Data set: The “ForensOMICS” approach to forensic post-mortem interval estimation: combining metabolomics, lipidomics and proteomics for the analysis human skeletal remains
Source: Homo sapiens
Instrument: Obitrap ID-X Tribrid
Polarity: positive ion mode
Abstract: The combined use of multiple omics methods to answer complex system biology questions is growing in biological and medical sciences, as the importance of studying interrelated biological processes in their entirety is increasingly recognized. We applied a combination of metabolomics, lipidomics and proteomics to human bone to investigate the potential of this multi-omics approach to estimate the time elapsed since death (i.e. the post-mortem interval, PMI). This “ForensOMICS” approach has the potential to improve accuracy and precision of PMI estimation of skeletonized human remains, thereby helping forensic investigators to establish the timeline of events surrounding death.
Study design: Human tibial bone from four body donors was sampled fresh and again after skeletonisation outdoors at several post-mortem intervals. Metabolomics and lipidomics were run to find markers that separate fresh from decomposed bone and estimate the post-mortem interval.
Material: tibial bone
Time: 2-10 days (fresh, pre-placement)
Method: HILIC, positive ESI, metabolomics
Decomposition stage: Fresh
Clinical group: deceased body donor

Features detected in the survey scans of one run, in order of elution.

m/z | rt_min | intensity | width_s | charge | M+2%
710.4942 | 3.72 | 5.0e4 | 17 | - | -
680.8043 | 3.72 | 4.5e4 | 3 | - | -
259.0486 | 3.73 | 9.6e4 | 7 | - | -
114.1021 | 3.73 | 7.7e4 | 5 | - | -
244.1283 | 3.73 | 5.7e4 | 5 | - | -
252.0946 | 3.73 | 4.6e4 | 5 | - | -
128.0701 | 3.74 | 4.6e4 | 5 | - | -
157.0966 | 3.74 | 4.5e4 | 6 | - | -
135.0911 | 3.75 | 1.0e5 | 5 | - | -
672.4074 | 3.75 | 6.0e4 | 13 | 2 | -
254.1123 | 3.75 | 4.2e4 | 9 | - | -
105.0694 | 3.76 | 1.5e5 | 4 | - | -
122.0959 | 3.76 | 4.7e4 | 6 | - | -
138.0545 | 3.76 | 4.0e4 | 6 | - | -
150.0769 | 3.78 | 6.8e4 | 6 | - | -
721.5046 | 3.80 | 1.6e5 | 15 | - | -
843.5801 | 3.80 | 1.3e5 | 3 | - | -
709.4430 | 3.80 | 1.3e5 | 18 | - | -
433.2827 | 3.80 | 1.2e5 | 5 | - | -
687.9315 | 3.80 | 1.2e5 | 14 | - | -
836.5858 | 3.80 | 1.1e5 | 8 | - | -
902.1237 | 3.80 | 1.0e5 | 11 | - | -
521.3338 | 3.80 | 9.7e4 | 11 | - | -
822.0695 | 3.80 | 8.6e4 | 18 | 2 | -
646.9684 | 3.80 | 5.5e4 | 20 | - | -
716.4344 | 3.80 | 5.3e4 | 18 | - | -
555.8534 | 3.80 | 4.9e4 | 30 | - | -
697.4380 | 3.80 | 4.6e4 | 9 | - | -
242.1127 | 3.80 | 4.5e4 | 25 | - | -
694.4199 | 3.80 | 4.4e4 | 11 | - | -
683.4976 | 3.80 | 4.0e4 | 7 | - | -
836.0844 | 3.81 | 2.1e5 | 5 | - | -
727.0228 | 3.81 | 1.0e5 | 23 | - | -
166.0968 | 3.81 | 9.9e4 | 6 | - | -
369.2491 | 3.81 | 8.9e4 | 5 | - | -
524.7070 | 3.81 | 6.8e4 | 4 | - | -
612.4248 | 3.81 | 5.3e4 | 5 | - | -
888.1079 | 3.81 | 4.9e4 | 10 | - | -
946.1503 | 3.81 | 4.8e4 | 16 | - | -
467.8017 | 3.81 | 4.7e4 | 22 | - | -
667.3063 | 3.81 | 4.3e4 | 3 | - | -
155.0809 | 3.81 | 4.1e4 | 5 | - | -
727.5239 | 3.81 | 3.9e4 | 5 | - | -
184.1074 | 3.82 | 2.0e5 | 6 | - | -
186.1230 | 3.82 | 4.4e4 | 5 | - | -
519.0405 | 3.82 | 4.1e4 | 3 | - | -
293.2425 | 3.84 | 1.0e5 | 6 | - | -
110.0595 | 3.85 | 4.8e4 | 8 | - | -
161.1279 | 3.85 | 4.7e4 | 4 | - | -
215.1745 | 3.86 | 8.9e4 | 7 | - | -
771.0488 | 3.86 | 6.5e4 | 23 | - | -
144.1013 | 3.86 | 4.4e4 | 4 | - | -
508.9926 | 3.86 | 4.0e4 | 14 | - | -
113.1068 | 3.87 | 2.5e5 | 5 | - | -
142.0969 | 3.87 | 1.4e5 | 5 | - | -
506.2592 | 3.87 | 7.8e4 | 5 | - | -
123.0911 | 3.87 | 7.4e4 | 5 | - | -
848.5124 | 3.87 | 4.5e4 | 10 | - | -
334.2211 | 3.89 | 6.4e4 | 4 | - | -
244.1282 | 3.90 | 7.7e4 | 5 | - | -
270.1437 | 3.90 | 5.7e4 | 5 | - | -
950.7229 | 3.90 | 4.8e4 | 18 | - | -
309.1521 | 3.91 | 5.6e4 | 5 | - | -
183.0757 | 3.92 | 8.6e4 | 6 | - | -
146.1170 | 3.93 | 2.7e5 | 3 | - | -
392.1900 | 3.93 | 2.5e5 | 7 | - | -
172.1074 | 3.93 | 2.2e5 | 4 | - | -
370.2080 | 3.93 | 1.3e5 | 9 | - | -
344.1920 | 3.93 | 1.2e5 | 6 | - | -
200.1022 | 3.93 | 1.2e5 | 5 | - | -
457.2395 | 3.93 | 1.1e5 | 3 | - | -
125.1068 | 3.93 | 1.1e5 | 6 | - | -
636.4435 | 3.93 | 8.3e4 | 3 | - | -
209.0912 | 3.93 | 8.2e4 | 5 | - | -
722.5081 | 3.93 | 8.2e4 | 3 | - | -
479.3082 | 3.93 | 7.6e4 | 6 | - | -
735.0198 | 3.93 | 7.0e4 | 3 | - | -
624.9556 | 3.93 | 6.8e4 | 3 | - | -
296.1211 | 3.93 | 6.5e4 | 5 | - | -
182.0917 | 3.93 | 6.0e4 | 5 | - | -
842.0222 | 3.93 | 5.5e4 | 11 | - | -
444.2441 | 3.93 | 5.4e4 | 6 | - | -
274.2732 | 3.93 | 5.2e4 | 24 | - | -
887.6067 | 3.93 | 5.1e4 | 18 | - | -
309.1046 | 3.93 | 5.0e4 | 5 | - | -
201.1226 | 3.93 | 5.0e4 | 6 | - | -
837.0877 | 3.93 | 5.0e4 | 6 | - | -
437.1424 | 3.93 | 5.0e4 | 3 | - | -
411.2230 | 3.93 | 4.8e4 | 5 | - | -
248.0997 | 3.93 | 4.6e4 | 3 | - | -
380.3364 | 3.93 | 4.5e4 | 12 | - | -
625.7267 | 3.93 | 4.3e4 | 3 | - | -
494.3177 | 3.93 | 4.2e4 | 11 | - | -
713.0072 | 3.93 | 4.2e4 | 17 | - | -
859.1009 | 3.93 | 4.0e4 | 5 | - | -
453.4153 | 3.93 | 4.0e4 | 21 | - | -
314.1055 | 3.93 | 4.0e4 | 5 | - | -
139.0497 | 3.94 | 3.2e5 | 5 | - | -
174.0867 | 3.94 | 2.9e5 | 3 | - | -
327.1652 | 3.94 | 2.3e5 | 6 | 1 | -
366.1744 | 3.94 | 2.3e5 | 6 | - | -
496.3385 | 3.94 | 1.4e5 | 5 | 1 | -
140.0337 | 3.94 | 1.4e5 | 5 | - | -
251.0993 | 3.94 | 1.2e5 | 6 | - | -
353.1811 | 3.94 | 6.5e4 | 9 | - | -
538.3433 | 3.94 | 6.3e4 | 8 | - | -
418.2053 | 3.94 | 5.5e4 | 6 | - | -
315.1018 | 3.94 | 5.4e4 | 7 | - | -
155.0809 | 3.94 | 5.4e4 | 5 | - | -
229.1175 | 3.94 | 5.3e4 | 8 | - | -
185.0914 | 3.94 | 4.5e4 | 11 | - | -
191.9709 | 3.96 | 1.4e5 | 6 | - | -
144.0802 | 3.97 | 1.8e5 | 5 | - | -
113.0705 | 3.97 | 9.0e4 | 5 | - | -
378.1763 | 3.97 | 6.5e4 | 5 | - | -
349.1825 | 3.98 | 1.5e5 | 5 | - | -
393.2091 | 3.98 | 1.4e5 | 5 | - | -
481.2609 | 3.98 | 1.4e5 | 3 | 1 | -
305.1561 | 3.98 | 1.3e5 | 6 | - | -
437.2347 | 3.98 | 1.3e5 | 3 | - | -
140.0524 | 3.98 | 1.1e5 | 5 | - | -
396.2234 | 3.98 | 9.9e4 | 5 | - | -
185.1390 | 3.98 | 8.6e4 | 5 | - | -
261.1301 | 3.98 | 7.0e4 | 6 | - | -
569.3129 | 3.98 | 6.2e4 | 4 | - | -
525.2865 | 3.98 | 6.2e4 | 7 | - | -
453.2087 | 3.98 | 5.3e4 | 5 | - | -
121.0392 | 3.98 | 5.2e4 | 6 | - | -
409.1826 | 3.98 | 5.0e4 | 5 | - | -
365.1430 | 3.98 | 4.5e4 | 5 | - | -
541.2604 | 3.98 | 4.3e4 | 5 | - | -
416.2848 | 3.98 | 4.2e4 | 6 | - | -
341.1811 | 3.98 | 4.1e4 | 6 | - | -
372.2587 | 3.98 | 3.9e4 | 17 | - | -
226.1178 | 3.99 | 1.7e5 | 9 | - | -
857.5964 | 3.99 | 1.3e5 | 9 | - | -
228.1335 | 3.99 | 1.1e5 | 5 | - | -
298.1387 | 3.99 | 6.9e4 | 6 | - | -
250.1154 | 3.99 | 6.8e4 | 6 | - | -
754.4733 | 3.99 | 6.7e4 | 3 | - | -
497.2349 | 3.99 | 6.3e4 | 4 | - | -
300.1908 | 3.99 | 6.3e4 | 4 | - | -
280.1261 | 3.99 | 5.7e4 | 5 | - | -
256.1282 | 3.99 | 5.6e4 | 9 | - | -
113.9632 | 3.99 | 5.3e4 | 8 | - | -
436.2158 | 3.99 | 5.3e4 | 5 | - | -
690.9945 | 3.99 | 5.1e4 | 23 | - | -
460.3106 | 3.99 | 5.1e4 | 4 | - | -
240.1333 | 3.99 | 4.9e4 | 6 | - | -
612.4242 | 3.99 | 4.9e4 | 6 | - | -
198.1230 | 3.99 | 4.8e4 | 6 | - | -
554.3922 | 3.99 | 4.8e4 | 3 | - | -
455.2602 | 3.99 | 4.5e4 | 8 | - | -
328.2317 | 3.99 | 4.3e4 | 15 | - | -
600.4293 | 3.99 | 4.1e4 | 9 | - | -
227.1019 | 3.99 | 4.0e4 | 6 | - | -
365.1565 | 3.99 | 4.0e4 | 4 | - | -
266.1102 | 4.00 | 2.3e5 | 5 | - | -
173.4613 | 4.00 | 2.0e5 | 6 | - | -
471.7946 | 4.00 | 1.3e5 | 9 | - | -
226.0678 | 4.00 | 1.2e5 | 5 | - | -
492.8151 | 4.00 | 8.4e4 | 2 | - | -
453.7843 | 4.00 | 7.4e4 | 6 | - | -
295.1367 | 4.00 | 5.7e4 | 4 | - | -
546.3519 | 4.00 | 4.7e4 | 5 | - | -
199.1070 | 4.00 | 4.5e4 | 9 | - | -
238.1905 | 4.00 | 7.4e4 | 5 | - | -
217.1042 | 4.00 | 6.2e4 | 8 | - | -
103.0992 | 4.02 | 1.2e5 | 5 | - | -
764.5465 | 4.02 | 1.1e5 | 5 | 1 | -
280.0893 | 4.02 | 9.7e4 | 5 | - | -
543.3384 | 4.02 | 4.6e4 | 25 | - | -
382.2080 | 4.03 | 4.9e4 | 6 | - | -
521.7710 | 4.04 | 4.7e4 | 26 | - | -
555.3120 | 4.05 | 5.1e4 | 13 | - | -
553.0198 | 4.05 | 4.5e4 | 4 | - | -
203.1383 | 4.06 | 3.6e5 | 7 | 1 | -
778.0440 | 4.06 | 1.5e5 | 4 | - | -
641.7759 | 4.06 | 4.2e4 | 5 | - | -
114.0544 | 4.08 | 2.3e5 | 2 | - | -
141.1130 | 4.08 | 1.0e5 | 5 | - | -
710.4470 | 4.08 | 5.7e4 | 8 | - | -
160.0993 | 4.09 | 3.2e5 | 5 | - | -
128.0813 | 4.09 | 2.5e5 | 3 | - | -
158.0242 | 4.09 | 2.2e5 | 5 | - | -
522.3541 | 4.09 | 1.4e5 | 6 | - | -
160.0956 | 4.09 | 1.2e5 | 5 | - | -
119.0156 | 4.09 | 7.4e4 | 3 | - | -
909.6195 | 4.09 | 4.6e4 | 7 | - | -
188.1275 | 4.09 | 4.4e4 | 5 | - | -
162.1077 | 4.09 | 4.2e4 | 5 | - | -
162.1146 | 4.09 | 4.1e4 | 4 | - | -
153.0629 | 4.11 | 1.9e5 | 6 | - | -
159.5378 | 4.11 | 1.2e5 | 3 | - | -
160.6801 | 4.11 | 1.2e5 | 3 | - | -
143.0810 | 4.12 | 7.6e4 | 5 | - | -
118.0858 | 4.13 | 3.2e5 | 6 | - | -
128.0813 | 4.13 | 3.0e5 | 2 | - | -
508.6585 | 4.13 | 1.9e5 | 3 | - | -
607.0933 | 4.13 | 1.8e5 | 7 | 3 | -
709.9446 | 4.13 | 1.8e5 | 4 | - | -
553.7231 | 4.13 | 1.5e5 | 2 | - | -
161.1140 | 4.13 | 1.5e5 | 5 | - | -
549.0605 | 4.13 | 1.3e5 | 5 | - | -
622.3937 | 4.13 | 1.0e5 | 4 | - | -
611.0513 | 4.13 | 1.0e5 | 2 | - | -
466.3280 | 4.13 | 9.6e4 | 9 | 1 | -
533.8407 | 4.13 | 9.1e4 | 3 | - | -
636.4438 | 4.13 | 9.0e4 | 6 | - | -
102.0626 | 4.13 | 7.8e4 | 5 | - | -
822.5529 | 4.13 | 6.5e4 | 3 | 1 | -
523.6680 | 4.13 | 6.2e4 | 4 | - | -
672.4081 | 4.13 | 5.7e4 | 6 | - | -
606.3678 | 4.13 | 5.6e4 | 3 | - | -
112.0865 | 4.13 | 5.6e4 | 6 | - | -
832.5032 | 4.13 | 5.0e4 | 7 | - | -
608.0945 | 4.13 | 4.8e4 | 2 | - | -
936.5639 | 4.13 | 4.7e4 | 9 | - | -
550.9187 | 4.13 | 4.6e4 | 58 | - | -
523.3569 | 4.13 | 4.5e4 | 7 | - | -
627.0998 | 4.13 | 4.4e4 | 4 | - | -
495.8124 | 4.13 | 4.4e4 | 5 | - | -
423.7759 | 4.13 | 4.2e4 | 5 | - | -
144.1126 | 4.13 | 4.1e4 | 4 | - | -
375.3464 | 4.13 | 4.0e4 | 10 | - | -
328.1962 | 4.15 | 4.5e4 | 6 | - | -
270.1439 | 4.16 | 2.7e5 | 5 | 1 | -
249.1588 | 4.16 | 5.7e4 | 5 | - | -
945.6485 | 4.16 | 4.5e4 | 7 | - | -
363.1648 | 4.16 | 4.3e4 | 7 | - | -
231.1331 | 4.17 | 1.2e5 | 5 | - | -
253.1151 | 4.17 | 4.1e4 | 5 | - | -
292.1261 | 4.18 | 1.6e5 | 6 | - | -
583.7429 | 4.18 | 4.5e4 | 6 | - | -
424.2184 | 4.18 | 4.5e4 | 5 | - | -
133.0313 | 4.19 | 1.0e5 | 5 | - | -
300.1544 | 4.19 | 7.4e4 | 14 | - | -
441.2446 | 4.19 | 5.6e4 | 5 | - | -
150.0578 | 4.19 | 5.5e4 | 3 | - | -
201.1227 | 4.20 | 2.7e5 | 5 | 1 | -
113.1069 | 4.20 | 8.3e4 | 5 | - | -
311.1701 | 4.20 | 5.4e4 | 6 | - | -
154.0970 | 4.20 | 5.2e4 | 5 | - | -
885.5468 | 4.20 | 4.8e4 | 6 | - | -
139.0473 | 4.22 | 9.5e4 | 5 | - | -
160.1326 | 4.23 | 2.8e5 | 5 | - | -
467.2600 | 4.23 | 4.1e4 | 7 | - | -
156.0762 | 4.24 | 7.6e4 | 6 | - | -
158.1283 | 4.24 | 4.1e4 | 5 | - | -
800.0564 | 4.25 | 1.4e5 | 10 | - | -
669.3222 | 4.25 | 1.2e5 | 3 | 1 | -
524.7067 | 4.25 | 7.6e4 | 3 | - | -
776.4849 | 4.25 | 5.3e4 | 6 | - | -
483.4071 | 4.25 | 4.7e4 | 9 | - | -
656.4499 | 4.25 | 4.3e4 | 4 | 3 | -
564.0699 | 4.25 | 4.1e4 | 12 | - | -
509.6960 | 4.25 | 4.0e4 | 5 | - | -
124.0864 | 4.26 | 3.7e5 | 5 | - | -
144.9816 | 4.26 | 3.3e5 | 76 | - | -
792.5605 | 4.26 | 2.5e5 | 5 | - | -
624.4536 | 4.26 | 2.1e5 | 7 | - | -
602.4408 | 4.26 | 2.1e5 | 9 | - | -
483.3753 | 4.26 | 1.9e5 | 5 | - | -
533.3387 | 4.26 | 1.7e5 | 2 | - | -
581.7005 | 4.26 | 1.5e5 | 2 | - | -
901.6226 | 4.26 | 1.4e5 | 3 | - | -
721.5047 | 4.26 | 1.3e5 | 10 | - | -
844.0821 | 4.26 | 1.3e5 | 2 | - | -
583.0740 | 4.26 | 1.2e5 | 3 | - | -
636.4438 | 4.26 | 1.2e5 | 3 | - | -
651.1193 | 4.26 | 1.1e5 | 2 | - | -
464.3127 | 4.26 | 1.1e5 | 5 | - | -
519.0408 | 4.26 | 9.3e4 | 2 | - | -
596.7105 | 4.26 | 8.7e4 | 11 | - | -
543.3381 | 4.26 | 8.3e4 | 3 | - | -
523.6679 | 4.26 | 8.3e4 | 3 | - | -
514.3888 | 4.26 | 8.1e4 | 6 | - | -
464.4298 | 4.26 | 7.9e4 | 7 | - | -
312.1544 | 4.26 | 7.8e4 | 8 | - | -
967.6619 | 4.26 | 7.7e4 | 3 | - | -
378.1743 | 4.26 | 7.5e4 | 5 | - | -
569.0669 | 4.26 | 7.3e4 | 3 | - | -
554.3916 | 4.26 | 7.0e4 | 9 | - | -
501.2678 | 4.26 | 6.6e4 | 6 | - | -
582.3696 | 4.26 | 6.4e4 | 4 | - | -
392.7483 | 4.26 | 6.0e4 | 6 | - | -
608.0964 | 4.26 | 5.8e4 | 2 | - | -
479.2552 | 4.26 | 5.8e4 | 2 | - | -
351.1633 | 4.26 | 5.8e4 | 8 | - | -
924.6392 | 4.26 | 5.7e4 | 3 | - | -
994.7493 | 4.26 | 5.6e4 | 9 | - | -
710.4939 | 4.26 | 5.3e4 | 8 | - | -
385.3786 | 4.26 | 5.1e4 | 3 | - | -
379.2482 | 4.26 | 5.1e4 | 5 | - | -
420.4039 | 4.26 | 4.6e4 | 8 | - | -
356.1920 | 4.26 | 4.5e4 | 5 | - | -
886.0482 | 4.26 | 4.4e4 | 9 | - | -
110.0596 | 4.26 | 4.3e4 | 7 | - | -
864.5297 | 4.26 | 4.2e4 | 13 | - | -
240.1514 | 4.26 | 4.0e4 | 9 | - | -
859.1008 | 4.26 | 4.0e4 | 9 | - | -
315.1653 | 4.26 | 4.0e4 | 3 | - | -
771.5496 | 4.26 | 4.0e4 | 8 | - | -
277.1902 | 4.26 | 4.0e4 | 7 | - | -
145.0966 | 4.28 | 2.3e5 | 24 | - | -
508.3745 | 4.29 | 9.5e4 | 7 | 1 | -
844.5833 | 4.29 | 7.4e4 | 10 | - | -
909.6197 | 4.29 | 6.0e4 | 8 | - | -
545.2933 | 4.29 | 4.4e4 | 5 | - | -
114.1021 | 4.29 | 4.4e4 | 4 | - | -
158.0918 | 4.29 | 4.1e4 | 4 | - | -
170.1282 | 4.31 | 6.1e4 | 5 | - | -
665.7945 | 4.33 | 5.6e4 | 12 | - | -
240.0946 | 4.33 | 5.3e4 | 11 | - | -
479.6424 | 4.33 | 4.2e4 | 8 | - | -
128.1065 | 4.34 | 2.5e5 | 5 | 1 | -
753.4693 | 4.37 | 1.2e5 | 7 | - | -
132.1014 | 4.37 | 1.2e5 | 5 | - | -
305.1560 | 4.37 | 7.0e4 | 9 | - | -
762.5309 | 4.37 | 7.0e4 | 5 | 1 | -
487.1038 | 4.37 | 6.7e4 | 3 | - | -
888.1083 | 4.37 | 5.9e4 | 15 | - | -
627.4344 | 4.37 | 5.8e4 | 6 | - | -
539.7165 | 4.37 | 5.7e4 | 5 | - | -
946.1502 | 4.37 | 5.7e4 | 5 | - | -
280.0592 | 4.37 | 5.0e4 | 4 | - | -
100.0866 | 4.37 | 4.9e4 | 5 | - | -
518.3180 | 4.37 | 4.4e4 | 10 | - | -
906.6968 | 4.37 | 4.3e4 | 7 | - | -
281.0671 | 4.38 | 8.7e4 | 5 | - | -
524.0480 | 4.38 | 6.9e4 | 5 | - | -
526.0456 | 4.38 | 5.2e4 | 3 | - | -
252.1082 | 4.38 | 4.9e4 | 3 | - | -
463.0788 | 4.38 | 4.1e4 | 5 | - | -
115.0749 | 4.41 | 8.8e4 | 5 | - | -
462.0850 | 4.41 | 5.0e4 | 4 | - | -
285.1548 | 4.41 | 4.6e4 | 7 | - | -
523.0456 | 4.42 | 3.6e5 | 5 | - | -
343.0311 | 4.42 | 2.3e5 | 5 | - | -
525.0429 | 4.42 | 2.3e5 | 5 | - | -
297.0460 | 4.42 | 2.2e5 | 5 | - | -
578.0767 | 4.42 | 2.1e5 | 2 | - | -
687.9313 | 4.42 | 1.9e5 | 2 | - | -
279.0690 | 4.42 | 1.9e5 | 5 | - | -
221.0160 | 4.42 | 1.7e5 | 6 | - | -
371.1920 | 4.42 | 1.3e5 | 7 | - | -
471.0218 | 4.42 | 1.3e5 | 5 | - | -
836.5865 | 4.42 | 1.2e5 | 6 | - | -
345.0289 | 4.42 | 1.1e5 | 5 | - | -
192.1587 | 4.42 | 1.0e5 | 5 | - | -
597.0445 | 4.42 | 9.7e4 | 2 | - | -
278.0612 | 4.42 | 9.6e4 | 5 | - | -
464.2981 | 4.42 | 8.5e4 | 9 | - | -
865.5938 | 4.42 | 8.0e4 | 6 | 2 | -
624.9548 | 4.42 | 6.8e4 | 6 | - | -
349.1825 | 4.42 | 6.6e4 | 9 | - | -
223.0142 | 4.42 | 6.5e4 | 7 | - | -
423.7758 | 4.42 | 5.9e4 | 5 | - | -
640.4018 | 4.42 | 5.9e4 | 26 | - | -
837.0864 | 4.42 | 5.7e4 | 5 | - | -
820.5080 | 4.42 | 5.1e4 | 10 | - | -
225.9935 | 4.42 | 5.1e4 | 5 | - | -
583.7428 | 4.42 | 5.0e4 | 8 | - | -
584.4713 | 4.42 | 4.4e4 | 47 | - | -
430.2636 | 4.42 | 4.0e4 | 8 | - | -
307.1366 | 4.43 | 3.9e4 | 7 | - | -
267.0036 | 4.46 | 2.8e5 | 5 | - | -
484.0170 | 4.46 | 2.2e5 | 6 | - | -
533.7161 | 4.46 | 2.1e5 | 3 | 1 | -
239.0329 | 4.46 | 1.7e5 | 5 | - | -
200.1023 | 4.46 | 1.5e5 | 6 | - | -
469.0240 | 4.46 | 1.4e5 | 6 | - | -
269.0015 | 4.46 | 1.3e5 | 5 | - | -
821.5674 | 4.46 | 1.2e5 | 6 | - | -
775.4822 | 4.46 | 1.2e5 | 9 | - | -
405.0627 | 4.46 | 9.0e4 | 6 | - | -
819.5072 | 4.46 | 8.8e4 | 4 | - | -
521.3337 | 4.46 | 8.3e4 | 12 | - | -
680.4771 | 4.46 | 7.9e4 | 5 | - | -
902.6251 | 4.46 | 7.9e4 | 5 | - | -
489.1563 | 4.46 | 7.1e4 | 2 | - | -
128.0813 | 4.46 | 6.7e4 | 5 | - | -
167.1173 | 4.46 | 6.7e4 | 5 | - | -
864.0357 | 4.46 | 6.2e4 | 12 | - | -
207.9957 | 4.46 | 5.3e4 | 5 | - | -
924.6385 | 4.46 | 5.1e4 | 15 | - | -
528.9058 | 4.46 | 4.4e4 | 6 | - | -
456.2443 | 4.46 | 4.1e4 | 7 | - | -
687.4300 | 4.47 | 3.0e5 | 5 | 1 | -
904.6896 | 4.47 | 2.7e5 | 11 | - | -
491.3728 | 4.47 | 2.5e5 | 24 | 2 | -
577.7420 | 4.47 | 2.2e5 | 6 | 1 | -
690.4927 | 4.47 | 2.1e5 | 11 | - | -
550.4173 | 4.47 | 2.0e5 | 4 | - | -
814.5736 | 4.47 | 1.9e5 | 4 | - | -
438.2968 | 4.47 | 1.8e5 | 5 | 1 | -
665.9188 | 4.47 | 1.7e5 | 4 | - | -
581.7008 | 4.47 | 1.7e5 | 3 | 3 | -
577.3647 | 4.47 | 1.6e5 | 7 | 1 | -
797.4946 | 4.47 | 1.6e5 | 3 | 2 | -
